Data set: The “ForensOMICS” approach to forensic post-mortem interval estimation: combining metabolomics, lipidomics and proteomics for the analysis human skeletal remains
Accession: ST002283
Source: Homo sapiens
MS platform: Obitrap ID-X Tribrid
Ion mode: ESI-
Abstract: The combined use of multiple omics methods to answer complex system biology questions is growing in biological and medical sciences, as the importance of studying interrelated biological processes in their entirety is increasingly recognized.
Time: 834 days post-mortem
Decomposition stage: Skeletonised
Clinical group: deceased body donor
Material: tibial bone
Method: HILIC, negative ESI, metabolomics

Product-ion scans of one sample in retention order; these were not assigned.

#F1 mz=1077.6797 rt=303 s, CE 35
peak_mz = 103.0129 107.8783 132.0341 181.8807 254.2266 283.9350 987.6492 1031.6741
abundance = 0.04 0.05 0.06 0.07 0.08 0.07 0.57 1.00

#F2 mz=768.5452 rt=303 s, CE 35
peak_mz = 168.1136 268.2412 297.2155 489.4228 506.4306 507.4335 556.6832 705.5471 732.5701 768.5450
abundance = 0.08 0.06 0.07 0.23 0.09 0.26 0.08 0.11 1.00 0.61

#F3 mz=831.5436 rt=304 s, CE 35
peak_mz = 93.9978 112.9848 116.0530 145.9855 149.8967 574.7534 652.4036
abundance = 0.10 1.00 0.14 0.12 0.15 0.19 0.19

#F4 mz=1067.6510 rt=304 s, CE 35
peak_mz = 321.9332 418.2079 536.2503 550.2623 691.3435 749.2365 957.6368 987.6490 1031.6758 1067.6433
abundance = 0.05 0.10 0.11 0.06 0.06 0.06 0.05 0.39 1.00 0.06

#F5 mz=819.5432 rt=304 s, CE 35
peak_mz = 107.0418 112.9848 124.8531 234.2440 323.1368 812.5841
abundance = 0.10 1.00 0.14 0.13 0.14 0.13

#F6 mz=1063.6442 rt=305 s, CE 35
peak_mz = 106.9806 106.9848 128.1248 144.9839 204.9424 274.9071 343.1208 472.1224 683.7311 1017.6388
abundance = 0.06 0.06 0.05 0.07 0.09 0.11 0.09 0.10 0.08 1.00

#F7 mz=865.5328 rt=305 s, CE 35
peak_mz = 100.9329 115.9199 158.9745 236.1297 423.1180 432.4609 474.9798 484.8906 522.9432 529.3638
abundance = 0.81 0.48 1.00 0.05 0.05 0.05 0.06 0.05 0.05 0.05

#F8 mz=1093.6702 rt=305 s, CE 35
peak_mz = 276.2441 319.1060 337.4181 438.1227 747.7570 836.0622 852.3099 1013.6644 1057.6919 1080.6997
abundance = 0.32 0.29 0.29 0.30 0.35 0.28 0.31 0.35 1.00 0.32

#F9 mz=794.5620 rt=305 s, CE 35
peak_mz = 131.1191 229.0260 230.1620 264.1679 279.7308 380.3486 447.4411 493.5700 731.5673 794.5613
abundance = 0.21 0.24 0.25 0.21 0.27 0.26 0.25 0.25 0.74 1.00

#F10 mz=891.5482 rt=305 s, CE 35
peak_mz = 100.9329 115.9200 158.9745 163.9031 174.1239 178.1293 224.0724 339.2399 396.4474 659.7925
abundance = 0.80 0.44 1.00 0.03 0.03 0.04 0.04 0.04 0.04 0.04

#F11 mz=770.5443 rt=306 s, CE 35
peak_mz = 116.0710 186.1238 488.4196 489.4237 506.4286 507.4346 704.7520 732.5690 734.5742 770.5516
abundance = 0.08 0.08 0.12 0.25 0.11 0.26 0.08 1.00 0.21 0.87

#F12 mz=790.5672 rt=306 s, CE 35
peak_mz = 116.0709 186.1238 316.1985 462.4045 463.6613 480.4151 510.3409 510.4256 705.5506 744.5673
abundance = 0.07 0.06 0.05 0.31 0.05 0.19 0.05 0.16 1.00 0.08

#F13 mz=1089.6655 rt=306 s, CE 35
peak_mz = 109.0733 131.9522 175.9366 205.7853 211.1922 217.9130 254.1014 685.4680 884.2445 1043.6587
abundance = 0.14 0.15 0.19 0.21 0.23 0.24 0.25 0.28 0.25 1.00

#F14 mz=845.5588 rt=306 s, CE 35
peak_mz = 112.9848 139.0063 199.7828 203.1087 215.1299 326.6705 366.7730 464.6779 731.5684 845.5572
abundance = 1.00 0.11 0.06 0.05 0.06 0.06 0.07 0.06 0.18 0.10

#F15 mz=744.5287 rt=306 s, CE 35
peak_mz = 168.1136 462.4060 463.4073 480.4144 481.4183 511.4274 514.2679 706.5540 708.5595 744.5283
abundance = 0.09 0.15 0.23 0.19 0.30 0.10 0.08 1.00 0.15 0.80

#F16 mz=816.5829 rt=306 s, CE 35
peak_mz = 168.1136 336.3253 411.2610 488.4199 506.4308 536.4417 552.4782 678.6562 731.5664 750.1758
abundance = 0.06 0.05 0.04 0.31 0.31 0.16 0.04 0.04 1.00 0.05

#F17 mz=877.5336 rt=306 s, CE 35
peak_mz = 100.9330 115.9199 158.9746 169.8596 177.1732 223.0270 223.1841 288.7458 337.3934 402.2196
abundance = 0.83 0.74 1.00 0.32 0.35 0.33 0.33 0.34 0.32 0.34

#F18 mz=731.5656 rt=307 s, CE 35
peak_mz = 100.9334 124.8580 450.9113 463.2880 506.4306 553.3421 589.9133 595.3859 685.4382 731.5748
abundance = 0.32 0.35 0.27 0.43 0.37 0.68 0.26 0.28 1.00 0.78

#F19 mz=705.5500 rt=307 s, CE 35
peak_mz = 108.9593 157.8973 163.1935 234.8082 317.2898 350.8462 462.4064 512.7884 619.7405 705.5535
abundance = 0.26 0.27 0.27 0.29 0.29 0.28 0.38 0.30 0.26 1.00

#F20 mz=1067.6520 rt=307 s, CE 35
peak_mz = 107.0249 119.9429 126.0920 220.8582 272.2263 292.1899 640.1998 969.6293 987.6481 1031.6753
abundance = 0.08 0.09 0.09 0.13 0.13 0.13 0.14 0.19 0.24 1.00

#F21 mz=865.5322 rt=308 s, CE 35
peak_mz = 99.9251 100.9329 115.9199 146.1814 158.9746 160.0848 235.8284 399.8373 589.7924 825.1644
abundance = 0.03 0.66 0.45 0.02 1.00 0.02 0.02 0.02 0.02 0.03

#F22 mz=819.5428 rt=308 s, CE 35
peak_mz = 92.9372 112.9849 151.0148 159.0048 168.1302 204.8507 573.3903 607.3847 705.5497 819.5325
abundance = 0.03 1.00 0.04 0.04 0.05 0.03 0.05 0.05 0.16 0.06

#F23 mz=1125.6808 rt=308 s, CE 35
peak_mz = 180.1770 203.0807 211.8294 231.1861 265.0569 472.0954 708.0760 877.7313 1036.6576 1080.6802
abundance = 0.11 0.15 0.11 0.13 0.12 0.18 0.18 0.16 0.35 1.00

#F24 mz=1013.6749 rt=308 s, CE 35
peak_mz = 120.9701 277.2145 299.7656 495.4636 537.1512 783.2836 872.9899
abundance = 0.52 0.88 0.78 0.72 1.00 0.99 0.85

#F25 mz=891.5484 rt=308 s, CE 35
peak_mz = 99.9251 100.9330 115.9200 116.9283 124.9075 158.9746 188.0917 284.8334 290.0200 797.4865
abundance = 0.03 0.72 0.44 0.02 0.01 1.00 0.02 0.02 0.02 0.02

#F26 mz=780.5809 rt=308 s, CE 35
peak_mz = 141.0006 192.7844 206.2093 251.8412 258.0258 489.4249 491.4278 508.4392 509.4407 734.5757
abundance = 0.07 0.07 0.08 0.08 0.08 0.14 0.14 0.13 0.14 1.00

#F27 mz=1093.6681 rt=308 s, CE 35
peak_mz = 123.0337 145.8400 150.1825 172.2016 218.1740 228.9293 297.0084 340.9305 421.5050 1057.6910
abundance = 0.18 0.25 0.20 0.19 0.23 0.26 0.22 0.24 0.27 1.00

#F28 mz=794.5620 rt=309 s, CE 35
peak_mz = 319.3018 349.1964 362.7456 488.4191 504.1694 536.4393 657.0297 719.5909 731.5661 794.5616
abundance = 0.08 0.09 0.09 0.13 0.11 0.10 0.10 0.10 0.52 1.00

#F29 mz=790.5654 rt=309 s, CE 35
peak_mz = 116.0709 379.3288 411.2575 462.4045 480.4149 510.4258 659.3043 705.5509 721.0713 744.5673
abundance = 0.07 0.05 0.06 0.37 0.34 0.21 0.05 1.00 0.05 0.07

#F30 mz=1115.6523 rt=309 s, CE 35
peak_mz = 142.8279 160.9708 208.9036 279.1370 538.1343 744.3071 962.3713 1035.6528 1079.6747
abundance = 0.07 0.07 0.09 0.08 0.10 0.09 0.12 0.27 1.00

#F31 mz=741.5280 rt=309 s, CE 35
peak_mz = 168.1131 186.1235 310.3097 379.3310 411.2589 462.4043 480.4147 510.4256 705.5508 741.5273
abundance = 0.05 0.05 0.05 0.05 0.07 0.39 0.43 0.14 1.00 0.66

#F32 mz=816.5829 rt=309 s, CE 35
peak_mz = 116.0709 168.1132 186.1243 336.3250 405.3463 411.2581 488.4203 506.4304 536.4406 731.5662
abundance = 0.03 0.08 0.04 0.03 0.03 0.06 0.24 0.26 0.16 1.00

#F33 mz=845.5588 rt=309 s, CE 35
peak_mz = 112.9848 123.0504 139.0061 414.6878 488.4160 506.4332 520.7929 601.9651 731.5670 845.5605
abundance = 1.00 0.02 0.07 0.04 0.04 0.04 0.04 0.04 0.19 0.07

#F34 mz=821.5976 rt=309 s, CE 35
peak_mz = 112.9849 447.1778 488.4196 506.4305 525.7855 536.4373 610.9069 621.3065 627.1064 731.5665
abundance = 0.17 0.07 0.23 0.25 0.07 0.07 0.07 0.08 0.08 1.00

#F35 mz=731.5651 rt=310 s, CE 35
peak_mz = 115.9206 158.9758 247.2287 488.4248 506.4338 536.4450 553.3416 595.3857 685.4391 731.5710
abundance = 0.16 0.15 0.13 0.33 0.21 0.16 0.35 0.24 0.36 1.00

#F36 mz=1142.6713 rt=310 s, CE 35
peak_mz = 259.0457 341.0419 343.1245 380.1728 385.3174 412.7961 700.3342 744.8056 1079.6719 1106.6888
abundance = 0.33 0.34 0.32 0.41 0.34 0.34 0.37 0.33 0.56 1.00

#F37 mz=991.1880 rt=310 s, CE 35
peak_mz = 119.1380 123.8335 140.8466 153.1454 197.7684 211.0398 300.3081 364.9857
abundance = 0.50 0.71 0.63 0.70 0.71 0.80 0.83 1.00

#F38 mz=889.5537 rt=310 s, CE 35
peak_mz = 98.9386 113.9254 131.8645 147.1380 156.9800 159.9021 174.0044 189.0994 404.4623 573.9288
abundance = 0.77 0.68 0.31 0.35 1.00 0.34 0.35 0.36 0.42 0.43

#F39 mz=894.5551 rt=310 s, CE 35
peak_mz = 158.9741 160.9730 315.1639 331.9419 333.2196 560.0287 629.5571 654.9011 685.7898 718.4349
abundance = 1.00 0.68 0.72 0.74 0.63 0.74 0.77 0.70 0.69 0.81

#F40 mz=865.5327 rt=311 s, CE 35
peak_mz = 99.9249 100.9329 115.9200 116.9276 158.9746 217.8043 433.4401 491.2065 527.2184
abundance = 0.04 0.65 0.51 0.02 1.00 0.03 0.04 0.03 0.03

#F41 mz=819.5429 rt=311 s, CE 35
peak_mz = 112.9849 168.9875 172.1775 242.0932 261.1279 366.6571 589.2775 705.5532 719.3433 731.5654
abundance = 1.00 0.08 0.07 0.07 0.07 0.08 0.07 0.09 0.07 0.12

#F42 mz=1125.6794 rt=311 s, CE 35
peak_mz = 174.9441 213.2163 266.9784 278.2928 338.9958 512.4441 679.9510 739.8253 1036.6510 1080.6786
abundance = 0.09 0.09 0.11 0.10 0.10 0.10 0.10 0.11 0.27 1.00

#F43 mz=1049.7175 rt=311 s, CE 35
peak_mz = 310.3518 333.7223 368.1912 451.2302 495.2437 661.4625 824.2266 915.6624 959.6865 1003.7122
abundance = 0.14 0.12 0.12 0.20 0.51 0.13 0.14 0.66 1.00 0.46

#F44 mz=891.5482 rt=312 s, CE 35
peak_mz = 99.9250 100.9329 115.9199 158.9745 412.2088 467.8548 555.5019 613.9255 641.5737 823.6099
abundance = 0.05 0.82 0.45 1.00 0.02 0.02 0.02 0.02 0.02 0.02

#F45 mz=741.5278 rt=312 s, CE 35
peak_mz = 130.0860 168.1124 186.1230 310.3091 411.2580 462.4034 480.4140 510.4245 705.5500 741.5265
abundance = 0.06 0.07 0.06 0.05 0.06 0.33 0.37 0.11 1.00 0.70

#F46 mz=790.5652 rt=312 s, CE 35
peak_mz = 208.8739 235.0889 248.7961 411.2593 462.4047 480.4146 510.4265 579.4075 586.6811 705.5507
abundance = 0.07 0.06 0.08 0.08 0.37 0.37 0.20 0.08 0.07 1.00

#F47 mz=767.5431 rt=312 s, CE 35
peak_mz = 168.1129 411.2590 488.4194 490.4259 506.4301 507.4340 508.4358 536.4405 731.5658 733.5724
abundance = 0.09 0.09 0.42 0.07 0.49 0.06 0.07 0.13 1.00 0.40

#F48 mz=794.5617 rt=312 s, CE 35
peak_mz = 333.9742 356.0360 411.2616 478.7457 488.4208 506.4314 528.7252 707.6185 731.5660 794.5628
abundance = 0.11 0.11 0.13 0.13 0.13 0.14 0.13 0.12 0.49 1.00

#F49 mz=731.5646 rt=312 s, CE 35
peak_mz = 115.9205 124.9436 463.2892 485.2435 488.4230 506.4330 553.3391 595.3877 685.4364 731.5709
abundance = 0.16 0.14 0.28 0.16 0.33 0.22 0.28 0.40 0.30 1.00

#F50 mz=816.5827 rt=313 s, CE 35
peak_mz = 130.0866 168.1130 185.1651 405.3465 488.4199 506.4306 508.2137 536.4407 651.9238 731.5659
abundance = 0.03 0.07 0.03 0.04 0.24 0.28 0.03 0.16 0.03 1.00

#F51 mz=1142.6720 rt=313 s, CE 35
peak_mz = 107.1075 132.9738 159.2055 183.9890 216.2768 375.0692 572.5091 676.0121 965.4316 1079.6749
abundance = 0.32 0.36 0.40 0.39 0.43 0.51 0.49 0.51 0.50 1.00

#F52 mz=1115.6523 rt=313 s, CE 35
peak_mz = 199.8030 307.7660 371.3034 466.2074 536.2461 775.6829 989.2632 1035.6490 1061.1364 1079.6757
abundance = 0.07 0.08 0.08 0.08 0.09 0.08 0.09 0.22 0.12 1.00

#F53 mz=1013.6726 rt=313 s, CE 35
peak_mz = 261.0215 376.4324 495.2472 623.5921 836.4927 889.6490 933.6696 963.1201 977.7009 1013.6776
abundance = 0.45 0.42 0.48 0.39 0.46 0.78 0.88 0.48 1.00 0.46

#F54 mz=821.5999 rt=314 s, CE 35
peak_mz = 108.9857 112.9848 279.8470 315.2790 411.2599 488.4211 501.4510 506.4307 536.4403 731.5667
abundance = 0.07 0.11 0.10 0.12 0.12 0.34 0.11 0.43 0.17 1.00

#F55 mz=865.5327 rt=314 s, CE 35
peak_mz = 100.9329 115.9199 124.8814 158.9745 240.8093 306.9641 363.0750 431.0543 527.3243 640.7924
abundance = 0.77 0.54 0.08 1.00 0.08 0.10 0.08 0.09 0.08 0.10

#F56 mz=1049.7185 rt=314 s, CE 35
peak_mz = 430.7726 451.2279 468.2544 481.6790 495.2422 897.6465 915.6603 932.0148 959.6858 1003.7119
abundance = 0.06 0.08 0.09 0.06 0.50 0.08 0.85 0.06 1.00 0.35

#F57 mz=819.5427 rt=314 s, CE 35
peak_mz = 112.9848 148.9524 160.8968 185.1640 267.2549 327.6525 415.3250 581.3220 705.5458 771.1547
abundance = 1.00 0.18 0.20 0.19 0.23 0.20 0.20 0.23 0.32 0.26

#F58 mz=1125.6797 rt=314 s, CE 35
peak_mz = 148.1903 173.9056 426.7758 463.0446 493.9870 539.3099 964.3854 996.1985 1036.6498 1080.6794
abundance = 0.13 0.13 0.14 0.15 0.14 0.13 0.16 0.15 0.25 1.00

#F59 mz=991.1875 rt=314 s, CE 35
peak_mz = 99.1066 179.8452 183.8860 285.0450 854.3434 953.4930
abundance = 0.48 0.97 0.76 0.93 0.98 1.00

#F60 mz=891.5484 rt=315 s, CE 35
peak_mz = 99.9252 100.9329 115.9200 158.9745 177.8339 204.2054 229.2040 289.1513 368.3613 539.3644
abundance = 0.04 0.57 0.47 1.00 0.02 0.02 0.02 0.02 0.02 0.03

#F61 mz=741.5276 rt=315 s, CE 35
peak_mz = 130.0863 168.1130 310.3096 411.2571 462.4039 480.4143 510.4256 632.1000 705.5498 741.5263
abundance = 0.07 0.07 0.04 0.07 0.36 0.38 0.14 0.04 1.00 0.58

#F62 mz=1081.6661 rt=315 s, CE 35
peak_mz = 119.8716 127.9163 240.9731 362.2419 632.8768 1001.6655 1045.6888
abundance = 0.05 0.05 0.09 0.09 0.09 0.42 1.00

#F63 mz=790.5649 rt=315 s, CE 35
peak_mz = 110.1026 154.0786 157.9678 211.7746 315.8376 342.8667 347.8614 632.2856 678.0287 705.5489
abundance = 0.24 0.26 0.31 0.27 0.33 0.37 0.32 0.36 0.38 1.00

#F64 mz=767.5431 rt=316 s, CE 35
peak_mz = 130.0863 168.1130 186.1234 336.3248 411.2589 488.4195 506.4302 536.4403 731.5660 767.5427
abundance = 0.05 0.07 0.05 0.04 0.10 0.43 0.40 0.11 1.00 0.61

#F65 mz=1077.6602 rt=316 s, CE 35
peak_mz = 365.1592 425.1814 554.2382 570.4256 697.3314 699.4817 864.5618 902.5988 1031.6542 1031.7795
abundance = 0.04 0.03 0.04 0.03 0.06 0.05 0.05 0.02 1.00 0.04

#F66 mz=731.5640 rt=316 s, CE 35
peak_mz = 139.8186 158.9751 161.8270 463.2912 488.4234 506.4341 553.3414 595.3882 685.4382 731.5719
abundance = 0.23 0.36 0.22 0.44 0.27 0.36 0.58 0.37 1.00 0.75

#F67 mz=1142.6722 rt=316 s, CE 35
peak_mz = 118.9714 153.1517 235.0033 441.2447 453.0784 556.9324 627.5361 874.2634 911.5392 1079.6709
abundance = 0.53 0.75 0.97 0.75 0.84 0.89 1.00 0.84 0.85 0.93

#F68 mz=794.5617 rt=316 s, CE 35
peak_mz = 135.8742 213.1764 239.1990 287.1865 603.5491 672.5523 695.2217 731.5677 758.5819 794.5609
abundance = 0.08 0.08 0.09 0.09 0.09 0.09 0.10 0.39 0.38 1.00

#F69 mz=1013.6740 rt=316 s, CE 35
peak_mz = 413.8009 451.2284 468.2562 495.2429 846.5035 871.6353 889.6452 933.6719 977.6953 1013.6712
abundance = 0.09 0.19 0.15 0.67 0.09 0.14 0.88 1.00 0.58 0.14

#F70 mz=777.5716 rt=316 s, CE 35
peak_mz = 130.0863 168.1129 186.1234 336.3251 405.3461 411.2588 488.4195 506.4301 536.4404 731.5659
abundance = 0.03 0.05 0.05 0.03 0.03 0.06 0.29 0.29 0.15 1.00

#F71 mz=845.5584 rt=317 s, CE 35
peak_mz = 95.0482 112.9849 129.0729 292.2061 387.8544 731.5654
abundance = 0.03 1.00 0.06 0.07 0.07 0.11

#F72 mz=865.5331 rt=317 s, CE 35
peak_mz = 100.9329 115.9198 146.8743 158.9744 343.3751 448.7036 480.1486 637.6969 645.1933 750.3643
abundance = 0.77 0.47 0.29 1.00 0.35 0.37 0.32 0.38 0.38 0.37

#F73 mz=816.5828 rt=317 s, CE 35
peak_mz = 368.3223 389.9087 482.6832 488.4201 506.4308 536.4404 581.7019 731.5663 756.0623 765.9943
abundance = 0.06 0.06 0.05 0.33 0.33 0.14 0.05 1.00 0.06 0.05

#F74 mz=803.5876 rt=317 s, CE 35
peak_mz = 148.0758 152.0100 168.1133 186.1230 431.3623 511.5988 514.4363 532.4459 562.4568 757.5817
abundance = 0.03 0.03 0.05 0.04 0.04 0.03 0.23 0.19 0.13 1.00

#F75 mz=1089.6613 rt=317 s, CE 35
peak_mz = 222.8704 307.1024 587.9828 640.3074 841.2067 911.6328 955.6558 1001.6647 1035.2333 1045.6814
abundance = 0.08 0.09 0.09 0.09 0.10 0.10 0.11 0.23 0.09 1.00

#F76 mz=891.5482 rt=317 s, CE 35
peak_mz = 99.9251 100.9329 115.9200 124.9441 136.8427 136.8860 158.9746 208.9575 257.1018 352.7472
abundance = 0.03 0.54 0.52 0.02 0.02 0.02 1.00 0.03 0.03 0.03

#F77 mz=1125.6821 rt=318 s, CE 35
peak_mz = 285.1882 321.2743 397.2318 413.4174 511.0764 588.1398 596.5764 603.3781 757.5212 1080.6720
abundance = 0.60 0.49 0.55 0.51 0.53 0.52 0.55 0.53 0.56 1.00

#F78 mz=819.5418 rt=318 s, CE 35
peak_mz = 107.0906 112.9849 161.0574 206.1495 251.8213 398.8483 424.1093 471.0555
abundance = 0.36 1.00 0.48 0.53 0.50 0.58 0.56 0.61

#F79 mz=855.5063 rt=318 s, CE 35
peak_mz = 112.9847 124.9297 172.8482 235.0639 255.8860 595.2369 821.2211
abundance = 1.00 0.56 0.63 0.75 0.74 0.87 0.95

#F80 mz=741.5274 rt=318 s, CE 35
peak_mz = 92.0305 107.9382 179.8699 193.0888 462.4059 480.4149 705.5499 725.6841 741.5286
abundance = 0.09 0.11 0.16 0.16 0.19 0.38 1.00 0.17 0.75

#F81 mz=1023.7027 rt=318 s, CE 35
peak_mz = 356.1251 368.1908 451.2287 495.2426 496.2460 872.6403 889.6409 890.6483 934.6744 978.7005
abundance = 0.07 0.09 0.09 0.22 0.24 0.07 0.13 0.82 1.00 0.34

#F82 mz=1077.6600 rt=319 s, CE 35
peak_mz = 130.0614 236.1026 365.1599 425.1830 554.2376 697.3358 699.4825 864.5594 902.6011 1031.6539
abundance = 0.02 0.03 0.06 0.02 0.04 0.03 0.04 0.05 0.03 1.00

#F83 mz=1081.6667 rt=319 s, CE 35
peak_mz = 432.2238 477.7862 550.2655 849.1951 1001.6664 1020.6945 1035.6637 1043.6676 1045.6899 1081.6658
abundance = 0.09 0.06 0.11 0.06 0.41 0.06 0.06 0.08 1.00 0.07

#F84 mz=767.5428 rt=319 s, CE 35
peak_mz = 168.1127 186.1233 406.3501 488.4196 489.4231 506.4299 507.4334 537.4430 732.5690 732.6452
abundance = 0.05 0.03 0.04 0.11 0.25 0.12 0.33 0.10 1.00 0.03

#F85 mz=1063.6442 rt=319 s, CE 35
peak_mz = 251.2026 346.7875 429.3103 470.3370 554.2404 571.8311 620.9086 685.4634 1017.6395 1037.4641
abundance = 0.03 0.03 0.03 0.03 0.06 0.04 0.03 0.04 1.00 0.04

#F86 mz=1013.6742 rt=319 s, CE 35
peak_mz = 451.2271 484.4265 495.2429 499.0519 871.6287 889.6452 915.6586 933.6710 977.6972 1013.6712
abundance = 0.11 0.11 0.38 0.11 0.12 0.71 0.11 1.00 0.48 0.24

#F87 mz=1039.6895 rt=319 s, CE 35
peak_mz = 107.9881 127.0007 138.1442 141.0557 177.0057 196.0890 538.0351 773.0339 915.6655 959.6870
abundance = 0.20 0.23 0.22 0.23 0.26 0.26 0.37 0.31 0.60 1.00

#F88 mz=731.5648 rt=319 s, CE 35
peak_mz = 100.9334 278.2279 298.2762 399.1071 463.2861 553.3400 595.3842 640.9087 685.4366 731.5721
abundance = 0.33 0.27 0.29 0.35 0.61 1.00 0.60 0.30 0.64 0.35

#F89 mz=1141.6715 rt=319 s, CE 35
peak_mz = 171.0604 228.9944 291.8254 312.8578 350.0674 408.4453 433.7378 616.2510 759.1793 1038.2231
abundance = 0.74 0.72 0.97 1.00 0.96 0.86 0.91 0.96 0.89 0.91

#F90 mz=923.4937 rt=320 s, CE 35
peak_mz = 112.9849 152.0237 171.7873 263.1385 345.4027 398.4598 502.2797 513.7413 572.4929 811.0956
abundance = 1.00 0.69 0.61 0.90 0.88 0.85 0.81 0.84 0.84 0.90

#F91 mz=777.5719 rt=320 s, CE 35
peak_mz = 130.0864 168.1130 186.1234 336.3247 405.3461 411.2587 488.4194 506.4301 536.4405 731.5655
abundance = 0.03 0.06 0.05 0.03 0.04 0.08 0.33 0.32 0.15 1.00

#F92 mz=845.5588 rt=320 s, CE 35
peak_mz = 112.9848 158.9749 180.9663 263.8417 296.2474 335.3783 407.7369 623.0587 662.8647 750.0148
abundance = 1.00 0.12 0.11 0.11 0.13 0.12 0.12 0.14 0.14 0.17

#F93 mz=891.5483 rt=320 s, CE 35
peak_mz = 99.9250 100.9329 115.9200 158.9745 242.7344 458.4759 545.1008 606.5777 645.0973 687.4692
abundance = 0.07 0.71 0.59 1.00 0.06 0.07 0.06 0.06 0.06 0.07

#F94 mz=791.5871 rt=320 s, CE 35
peak_mz = 130.0862 168.1127 186.1232 312.2634 336.3250 425.2744 488.4196 506.4301 536.4404 745.5818
abundance = 0.07 0.06 0.06 0.04 0.04 0.06 0.36 0.34 0.17 1.00

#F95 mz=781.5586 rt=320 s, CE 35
peak_mz = 130.0864 168.1129 186.1234 336.3252 425.2749 488.4195 506.4300 536.4395 745.5812 781.5576
abundance = 0.09 0.09 0.08 0.06 0.08 0.47 0.51 0.12 1.00 0.67

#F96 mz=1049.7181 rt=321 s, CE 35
peak_mz = 107.0476 138.0649 290.3539 460.8800 495.2449 538.6060 726.0902 915.6604 959.6868 1003.7117
abundance = 0.21 0.20 0.22 0.26 0.30 0.22 0.29 0.74 1.00 0.38

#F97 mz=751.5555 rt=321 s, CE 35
peak_mz = 153.0782 153.0851 177.1823 210.0347 232.7716 266.2841 462.4019 520.6590 632.7897 705.5504
abundance = 0.26 0.24 0.25 0.27 0.30 0.24 0.54 0.33 0.29 1.00

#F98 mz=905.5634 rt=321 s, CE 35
peak_mz = 100.9329 115.9200 158.9746 187.1730 236.1108 280.0871 291.0471 313.1065 441.8534 584.3376
abundance = 0.60 0.37 1.00 0.04 0.03 0.04 0.03 0.03 0.04 0.04

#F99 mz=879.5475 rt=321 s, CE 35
peak_mz = 99.9251 100.9329 115.9199 158.9745 243.0735 364.9474 481.9889 677.2584 681.4703 701.5508
abundance = 0.07 0.65 0.43 1.00 0.05 0.05 0.06 0.05 0.05 0.05

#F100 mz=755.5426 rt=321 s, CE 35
peak_mz = 130.0863 186.1233 199.1802 425.2737 462.4044 463.4073 480.4147 481.4178 511.4269 720.5690
abundance = 0.06 0.05 0.05 0.06 0.16 0.27 0.16 0.38 0.10 1.00
